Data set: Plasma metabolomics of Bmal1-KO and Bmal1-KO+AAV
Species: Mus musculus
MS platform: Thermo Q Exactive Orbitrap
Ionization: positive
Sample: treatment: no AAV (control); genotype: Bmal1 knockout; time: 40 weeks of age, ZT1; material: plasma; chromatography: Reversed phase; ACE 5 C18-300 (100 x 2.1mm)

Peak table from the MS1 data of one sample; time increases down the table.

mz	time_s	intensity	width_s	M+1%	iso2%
200.016	522	2.2e5	2	-	-
74.024	522	1.9e5	2	-	-
99.081	523	3.9e5	4	7	-
138.013	523	2.7e5	3	-	-
149.521	523	2.5e5	3	-	-
130.024	523	1.2e5	2	-	-
181.083	523	1.7e5	4	-	-
95.086	523	1.2e5	8	-	-
186.148	524	1.2e5	2	-	-
258.169	525	6.8e5	2	14	-
175.096	525	2.1e5	3	-	-
157.086	525	4.0e5	3	9	-
129.091	525	2.2e5	319	9	-
123.044	526	1.9e5	5	10	-
162.055	526	3.2e5	3	11	-
529.797	527	2.7e5	3	61	-
81.521	527	2.3e5	8	-	-
251.102	528	3.3e5	3	15	-
212.118	530	1.0e5	3	13	-
109.101	531	3.6e5	3	10	-
120.044	531	3.1e5	3	8	-
138.055	531	1.5e5	3	-	-
155.106	531	9.7e5	3	9	-
195.099	531	1.3e5	3	-	-
149.045	532	1.5e5	5	-	-
167.055	532	1.4e5	5	-	-
557.803	532	1.7e5	3	66	-
621.839	534	1.3e5	3	70	-
134.060	535	2.2e5	3	8	-
166.086	538	4.7e5	3	9	-
162.091	538	3.6e5	3	12	-
120.081	538	3.2e5	3	9	-
190.086	538	1.5e5	2	17	-
230.078	538	1.0e5	3	-	-
107.070	538	4.2e5	3	5	-
208.190	538	3.3e5	3	11	-
180.159	538	1.9e5	3	-	-
89.060	538	1.6e5	4	-	-
143.997	539	1.4e5	120	-	-
245.128	540	2.8e5	2	15	-
